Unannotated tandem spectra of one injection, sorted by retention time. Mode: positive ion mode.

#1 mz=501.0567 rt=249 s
strong (>30%): 133.0846 89.0586 177.1106 124.0797 102.0669
medium (5-30%): 155.0984 146.0931 80.0540 221.1370 199.1248

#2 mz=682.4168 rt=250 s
strong (>30%): 133.0847 89.0586 177.1103 221.1375
medium (5-30%): 199.1242 124.0798 155.0968 243.1512 146.0929 87.0428

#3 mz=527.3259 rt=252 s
strong (>30%): 133.0849 89.0588 177.1107 124.0798 102.0667 221.1368
medium (5-30%): 155.0981 146.0935 80.0543 199.1258

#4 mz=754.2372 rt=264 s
strong (>30%): 133.0895 177.1174 89.0621 221.1454 199.1316
medium (5-30%): 124.0841 265.1736 243.1595 155.1037 146.0982

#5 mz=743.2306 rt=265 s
strong (>30%): 133.0895 89.0619 177.1175 221.1454 124.0844
medium (5-30%): 199.1319 155.1037 102.0708 146.0980 243.1599

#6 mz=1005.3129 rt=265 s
strong (>30%): 133.0896 89.0620 177.1172
medium (5-30%): 221.1461 87.0462 265.1730 124.0841 1005.3141 243.1588 117.0941

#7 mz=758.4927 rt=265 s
strong (>30%): 133.0896 89.0620 177.1172 221.1461
medium (5-30%): 124.0844 102.0706 87.0464 155.1035 146.0976 199.1313

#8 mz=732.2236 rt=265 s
strong (>30%): 133.0896 177.1179 89.0621 221.1452 124.0842
medium (5-30%): 199.1322 243.1591 102.0701 155.1039 146.0979

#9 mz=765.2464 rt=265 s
strong (>30%): 133.0900 89.0623 177.1177 221.1458
medium (5-30%): 199.1321 155.1039 124.0845 243.1600 146.0983 265.1738

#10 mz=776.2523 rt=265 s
strong (>30%): 133.0900 89.0623 177.1178 221.1459
medium (5-30%): 199.1319 124.0847 243.1605 87.0466 265.1738 102.0708

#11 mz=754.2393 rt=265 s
strong (>30%): 133.0900 89.0623 177.1179 221.1456
medium (5-30%): 124.0843 102.0707 146.0984 87.0464 243.1602 199.1322

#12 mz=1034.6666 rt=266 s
strong (>30%): 133.0900 89.0623 177.1178
medium (5-30%): 221.1458 1034.6656 87.0468 265.1743 124.0844 146.0991 309.2024

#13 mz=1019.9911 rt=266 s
strong (>30%): 133.0903 89.0622 177.1178
medium (5-30%): 87.0466 221.1458 124.0852 102.0708 131.0740 146.0988 265.1724

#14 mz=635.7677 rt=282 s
strong (>30%): 133.0847 89.0587 177.1112 124.0800 102.0668 146.0928 221.1366
medium (5-30%): 155.0987 87.0428 80.0541

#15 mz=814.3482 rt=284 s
strong (>30%): 133.0850 89.0596 177.1103 221.1362
medium (5-30%): 146.0927 124.0802 243.1496 155.0981 87.0422 265.1643

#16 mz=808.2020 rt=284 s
strong (>30%): 133.0849 89.0593 177.1103 146.0927 102.0670 124.0807
medium (5-30%): 117.0904 221.1383 80.0548 87.0427

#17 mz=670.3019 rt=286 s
strong (>30%): 133.0845 89.0585 177.1109 124.0796 146.0930 102.0665 221.1370
medium (5-30%): 168.1061 155.0992 80.0542

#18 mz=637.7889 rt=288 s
strong (>30%): 133.0852 89.0584 177.1106 124.0802 102.0668 146.0932
medium (5-30%): 221.1383 155.1000 80.0538 87.0442

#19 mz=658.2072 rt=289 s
strong (>30%): 133.0843 89.0590 177.1106 102.0670 146.0928 124.0800 221.1381
medium (5-30%): 155.0995 80.0531 87.0428

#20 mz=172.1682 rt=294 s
strong (>30%): 172.1680
weak (<5%): 129.0736 135.1149 132.0054 130.0588 88.9554 127.9584 86.0463 127.9799

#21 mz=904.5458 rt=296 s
strong (>30%): 215.1279
medium (5-30%): 904.5548 216.1284 347.2047 901.4048 303.1816 357.1337 133.0834 440.2497 586.6918

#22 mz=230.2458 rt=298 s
strong (>30%): 230.2466
medium (5-30%): 148.0885 174.1849 97.0656 169.0119 209.1850 213.2381 212.2411 193.1119
weak (<5%): 213.1813

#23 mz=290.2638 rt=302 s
strong (>30%): 290.2681
medium (5-30%): 242.2472
weak (<5%): 122.0793 148.0279 243.2524 212.1170 242.2148 221.0478 267.8432 193.1275

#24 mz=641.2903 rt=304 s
strong (>30%): 343.1313 177.1138 89.0583 133.0832 146.0917 124.0800 102.0663
medium (5-30%): 166.0863 221.1371 243.1488

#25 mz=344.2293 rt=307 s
strong (>30%): 121.0634 325.2150
medium (5-30%): 269.1880 135.1163 297.2204 147.0804 135.0804 161.0927 344.2313 173.0964

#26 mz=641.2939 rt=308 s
strong (>30%): 133.0843 343.1304 89.0585 177.1115
medium (5-30%): 124.0809 102.0664 344.1348 168.1089 144.0782 131.0718

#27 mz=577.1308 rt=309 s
strong (>30%): 133.0845 89.0596 177.1119 124.0806 80.0570 166.0864
medium (5-30%): 168.1046 144.0767 577.1334 102.0661

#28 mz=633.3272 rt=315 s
strong (>30%): 89.0588 133.0839 177.1114 146.0946 102.0663 144.0747 87.0425 188.1018
medium (5-30%): 222.1420 285.1895

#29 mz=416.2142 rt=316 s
strong (>30%): 119.0842
medium (5-30%): 135.0783 120.0874
weak (<5%): 147.0632 136.0826 133.0634

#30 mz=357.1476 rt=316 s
strong (>30%): 357.1431
medium (5-30%): 355.2492 95.0851 332.1982 107.0877 331.0188 226.0911 167.1006 222.9787 323.2515

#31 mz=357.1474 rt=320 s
strong (>30%): 357.1489
medium (5-30%): 314.1874 209.1504 354.6545 133.0983 257.2031 333.1913 313.1863 315.1912 179.1451

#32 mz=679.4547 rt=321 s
strong (>30%): 679.4584
medium (5-30%): 177.1090 133.0829 89.0582 102.0674 335.1647 168.1047 131.0665 155.0988 117.0895

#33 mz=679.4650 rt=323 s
strong (>30%): 679.4570
medium (5-30%): 133.0826 89.0580 144.0776 168.1059 177.1127 243.1521 335.1653
weak (<5%): 124.0793 410.8008

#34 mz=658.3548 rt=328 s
strong (>30%): 133.0841 325.2715 177.1100 162.0771 168.1066 89.0613 658.3548 221.1378
medium (5-30%): 210.1161 166.0855

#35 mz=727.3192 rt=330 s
strong (>30%): 727.3187
medium (5-30%): 667.2885 607.2742 725.3421 133.0850 117.0896 225.1604 668.2971 415.2795 371.1610

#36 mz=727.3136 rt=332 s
strong (>30%): 727.3188 725.3387
medium (5-30%): 89.0599 667.2956 225.1618 665.3100 283.2042 298.1723 607.2639 668.2870

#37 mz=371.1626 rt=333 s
strong (>30%): 371.1608
medium (5-30%): 185.0238 139.0344 171.0105 311.9411 346.2113 185.0786 97.0643 197.1330 183.1727

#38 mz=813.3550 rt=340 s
strong (>30%): 813.3496 811.3727
medium (5-30%): 753.3237 809.5042 754.3378 693.3173 119.0876 733.3608 485.2400 143.0879

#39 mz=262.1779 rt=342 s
strong (>30%): 262.1811
medium (5-30%): 229.1438 244.1694 215.2546 245.1716 186.1153 155.9791 173.0844
weak (<5%): 206.0181 160.0800

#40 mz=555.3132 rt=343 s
strong (>30%): 555.3135
medium (5-30%): 166.1005 133.0875 481.2769 145.0988 317.2262 142.0906 287.1823 325.9303 552.3491

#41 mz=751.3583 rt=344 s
strong (>30%): 691.3226 89.0569 177.1183 451.2390 650.4547 173.1339 323.8370 749.3732 412.4961 671.5085

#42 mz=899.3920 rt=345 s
strong (>30%): 899.3985
medium (5-30%): 820.6030 897.3987 277.1935 895.3828 779.3697 337.2101 839.3868 896.3887 719.3414

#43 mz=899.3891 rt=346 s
strong (>30%): 899.3944 897.4137
medium (5-30%): 839.3586 337.2121 457.2520 820.6063 277.1954 132.0876 159.1062 338.2370

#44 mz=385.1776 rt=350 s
strong (>30%): 385.1792
medium (5-30%): 381.2018 147.1203 284.1597 155.1086 382.0128 95.0836 223.9781 263.1940 295.0815

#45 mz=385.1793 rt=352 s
strong (>30%): 385.1778
medium (5-30%): 343.2166 383.2579 383.1537 342.2164 383.1764 197.9191 350.2151 121.0683 245.1087

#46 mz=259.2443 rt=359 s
strong (>30%): 230.2475 259.2453 240.2319
medium (5-30%): 231.2482 212.2358 241.2310 232.2518 90.0529
weak (<5%): 96.0876 213.2395

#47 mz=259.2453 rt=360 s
strong (>30%): 230.2473 259.2427 240.2305
medium (5-30%): 231.2507 212.2342 241.2295 230.2159
weak (<5%): 177.0378 231.1561 203.1104

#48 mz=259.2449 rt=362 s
strong (>30%): 230.2464 240.2321
medium (5-30%): 259.2448 231.2512 212.2384 241.2357
weak (<5%): 240.1871

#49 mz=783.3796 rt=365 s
strong (>30%): 781.4030 783.3795
medium (5-30%): 724.3599 721.3674 779.3848 723.3666 781.3521 754.4250 481.2947 541.3196

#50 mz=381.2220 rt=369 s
strong (>30%): 381.2205
medium (5-30%): 341.2112 359.2134 178.1729 133.1118 379.2451 137.1292 105.0672 245.0852 187.1036

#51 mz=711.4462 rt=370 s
strong (>30%): 367.2234 709.3369 89.0575 709.4499 368.2299 133.0830
medium (5-30%): 709.7797 177.1091 221.1390 247.2034

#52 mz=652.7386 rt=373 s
strong (>30%): 652.7399 133.0845 89.0585 651.0809 650.7493
medium (5-30%): 291.2313 177.1081 221.1396 451.2317 166.0886

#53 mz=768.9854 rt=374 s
strong (>30%): 768.9862 766.5075 767.0099
medium (5-30%): 133.0849 89.0585 177.1109 247.2043 291.2310 221.1383 199.1252

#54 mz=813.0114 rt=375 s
strong (>30%): 813.0134 133.0857 810.5333 811.0338
medium (5-30%): 89.0592 177.1104 247.2060 291.2326 221.1368 87.0425

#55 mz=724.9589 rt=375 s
strong (>30%): 724.9592 89.0588 133.0835 722.4827
medium (5-30%): 722.9817 177.1121 247.2053 291.2307 716.4473 221.1367

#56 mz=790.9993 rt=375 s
strong (>30%): 790.9973 788.5246 789.0207 133.0848
medium (5-30%): 89.0594 177.1119 247.2046 221.1389 291.2329 495.2628

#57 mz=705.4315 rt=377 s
strong (>30%): 705.4241 702.9443 703.4474
medium (5-30%): 133.0845 89.0583 177.1102 247.2046 291.2290 694.4320 221.1364

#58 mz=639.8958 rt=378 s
strong (>30%): 639.8866 636.9058 637.4062
medium (5-30%): 133.0856 177.1109 637.9079 89.0584 221.1382 121.0645 628.3934

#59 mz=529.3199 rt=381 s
strong (>30%): 529.3166
medium (5-30%): 133.0850 177.1113 89.0583 527.3393 526.8403 518.3269 227.1988 518.8299 455.7563

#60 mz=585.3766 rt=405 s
strong (>30%): 585.3780 582.3304 582.8938 583.3422
medium (5-30%): 583.3940 188.1013 133.0858 210.1186 89.0570 522.3151

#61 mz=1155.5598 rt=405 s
strong (>30%): 1155.5560 1153.5709
medium (5-30%): 1035.5564 1096.5486 1095.5205 1093.5697 135.1128 197.1297 795.4269 796.4360

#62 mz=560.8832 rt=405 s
strong (>30%): 552.3671 133.0848 560.8798 89.0574 499.3411 199.1214 559.3427 259.2415 188.0990
medium (5-30%): 210.1168

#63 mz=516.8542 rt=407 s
strong (>30%): 89.0572 177.1116 133.0823 232.1288 508.3425 516.8514 155.0980 210.1173 276.1601 117.0883

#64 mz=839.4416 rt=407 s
strong (>30%): 839.4464 837.4644
medium (5-30%): 779.4244 719.3937 599.3636 777.4395 780.4191 479.3153 539.3350 835.4852

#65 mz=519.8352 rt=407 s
strong (>30%): 519.8370 89.0587 133.0849
medium (5-30%): 508.3359 221.1330 135.1156 417.2440 516.8516 517.8568 508.8486

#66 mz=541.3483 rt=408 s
strong (>30%): 89.0586 539.3727 133.0843 177.1094 289.1635 439.2518 254.1550 440.2629 210.1212 352.2191

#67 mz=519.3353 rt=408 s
strong (>30%): 519.3356
medium (5-30%): 166.0902 508.3402 508.8490 417.2313 509.3419 517.3586 133.0879 367.2631 111.1195

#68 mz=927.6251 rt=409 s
strong (>30%): 927.6202 925.4774
medium (5-30%): 924.5031 923.6692 745.4118 923.5058 924.6785
weak (<5%): 89.0590 865.4589 625.3803

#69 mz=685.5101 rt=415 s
strong (>30%): 255.2315 133.0844
medium (5-30%): 685.5117 177.1107 256.2326 89.0592 221.1376 669.4818 271.2620
weak (<5%): 315.2920

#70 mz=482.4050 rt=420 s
strong (>30%): 465.3814 482.4080
medium (5-30%): 133.0850 466.3805 89.0582 283.1738 177.1104 271.2614 99.1166 467.3862

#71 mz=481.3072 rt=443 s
strong (>30%): 481.3068
medium (5-30%): 283.2653 133.0869
weak (<5%): 210.1263 85.1050 89.0610 204.8264 479.3303 370.7368 284.2532

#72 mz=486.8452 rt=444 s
strong (>30%): 89.0582 177.1117 133.0847 210.1184 188.1039 478.3426
medium (5-30%): 373.2060 478.8321 373.2338 254.1483

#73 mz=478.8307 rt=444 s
strong (>30%): 89.0584 283.2591 371.2484
medium (5-30%): 166.0890 133.0835 362.2219 265.1556 177.1168 471.3217 374.2205

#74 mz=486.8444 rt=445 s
strong (>30%): 89.0575 486.8453 177.1095 133.0871 213.8060 337.2472
medium (5-30%): 232.1284 188.1000 373.2094 254.1438

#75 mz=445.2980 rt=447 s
strong (>30%): 445.2948
medium (5-30%): 89.0573 177.1091 318.6942 133.0850 155.1021 443.3305
weak (<5%): 393.2063 283.2667 146.0987

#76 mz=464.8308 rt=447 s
strong (>30%): 117.0897 89.0568 163.1524 125.0885 210.1125 397.8370 155.0981 188.0872 322.2755 464.8251

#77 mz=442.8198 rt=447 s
strong (>30%): 165.1625 89.0596 109.1038 80.0523 176.1521 188.0997 232.1261 123.1176 440.3018 113.1311

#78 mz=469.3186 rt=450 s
strong (>30%): 80.0549 448.2669 467.3010 467.3546 466.5243 326.1476 191.0169 115.0890 146.0596 395.3031

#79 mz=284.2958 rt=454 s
strong (>30%): 284.2916
medium (5-30%): 247.2407 89.0631 200.8661 242.2521 241.2651 85.0978 276.0277 265.1218

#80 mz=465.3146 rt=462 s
strong (>30%): 465.3177
medium (5-30%): 133.0841 405.2983 239.1501 268.2368 449.3821 97.0093 267.1453 463.3337 182.1518

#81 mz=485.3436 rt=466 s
strong (>30%): 485.3389
medium (5-30%): 483.3346 482.3631 191.1817 117.0890 129.0526 125.1317 483.2412 364.1562 383.2840

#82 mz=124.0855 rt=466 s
strong (>30%): 124.0861
weak (<5%): 83.0628 84.0421

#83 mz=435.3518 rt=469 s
strong (>30%): 98.9831
medium (5-30%): 116.9925 389.3050 85.1021 254.0478 376.3067 391.3361 123.1092 291.2300 399.3234

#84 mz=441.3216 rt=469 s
strong (>30%): 439.3104 263.2361 266.7027 405.3441 219.2068 177.1604
medium (5-30%): 421.3048 439.2216 240.8794 379.2139

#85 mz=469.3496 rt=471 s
strong (>30%): 469.3460
medium (5-30%): 187.0374 149.1329 409.3206 191.1738 406.2971 95.0841 81.0702 98.1029 247.2002

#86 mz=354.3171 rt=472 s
strong (>30%): 331.3069 117.0731 332.2984 131.0879
medium (5-30%): 313.2953 99.0611 113.0777 75.0245 129.0724 333.3082

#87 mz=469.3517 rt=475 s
strong (>30%): 469.3492
medium (5-30%): 466.3166 311.2953 454.3281 251.1478 467.3154
weak (<5%): 426.2020 199.1143 440.2673 281.2876

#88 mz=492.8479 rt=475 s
strong (>30%): 311.2884
medium (5-30%): 133.0841 312.3023 98.9860 254.1439 297.2789 178.1113 491.3204 95.0900 267.2692

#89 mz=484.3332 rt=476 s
strong (>30%): 311.2968 312.2944
medium (5-30%): 173.1585 177.1098 482.3617 81.0294 363.3290 202.0457 95.0824 385.1996

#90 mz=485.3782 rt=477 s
strong (>30%): 485.3791
medium (5-30%): 312.2988 313.3116
weak (<5%): 442.3184 313.2786 311.2801 345.3073 267.2740 483.3513 125.0925

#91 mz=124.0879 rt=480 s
strong (>30%): 124.0862
weak (<5%): 83.0578 81.0677 84.0463 84.0783

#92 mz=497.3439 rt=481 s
strong (>30%): 497.3393
medium (5-30%): 495.5605 494.5710 122.1039 495.2726 243.1931 371.1070 403.2540 446.1827 477.3228

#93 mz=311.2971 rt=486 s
strong (>30%): 311.2932
medium (5-30%): 309.2770 309.3194
weak (<5%): 147.0813 267.0630 298.7999 115.0561 95.0845 111.1193 143.0848

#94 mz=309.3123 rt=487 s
strong (>30%): 309.3132
medium (5-30%): 97.1013 125.1276 97.0613 287.7035 265.1384 112.0732 205.1085 132.0237 100.0734

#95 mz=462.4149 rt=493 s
strong (>30%): 311.2926
medium (5-30%): 312.2979 178.7916 83.0527 223.0540 445.3960 207.0341 303.2020
weak (<5%): 231.1381 195.1099

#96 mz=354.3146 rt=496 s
strong (>30%): 331.3017 354.3194 332.3120
medium (5-30%): 313.2917 331.2521 131.0891 103.0568 76.0227 136.0829 181.1896

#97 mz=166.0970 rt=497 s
strong (>30%): 124.0873 166.0956
medium (5-30%): 125.0884 118.0769
weak (<5%): 148.0869

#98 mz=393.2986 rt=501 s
strong (>30%): 393.2958 149.0217
medium (5-30%): 109.1001 319.1191 114.1369 181.1639 391.2918 278.9883 279.1491 113.1240

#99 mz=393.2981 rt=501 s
strong (>30%): 149.0220 393.2956
medium (5-30%): 279.1537 167.0349 391.3056 109.0980
weak (<5%): 119.0549 181.1208 277.2470 113.1311

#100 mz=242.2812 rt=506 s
strong (>30%): 242.2831
medium (5-30%): 85.1015
weak (<5%): 183.9841 195.1088 198.1514 224.1648 121.0830 203.0912 184.1049 97.0997

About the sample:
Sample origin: Homo sapiens
Instrument: maXis
Study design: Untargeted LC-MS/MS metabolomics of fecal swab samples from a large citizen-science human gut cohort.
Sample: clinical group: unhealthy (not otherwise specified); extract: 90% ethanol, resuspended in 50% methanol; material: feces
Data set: AmericanGut3K dataset
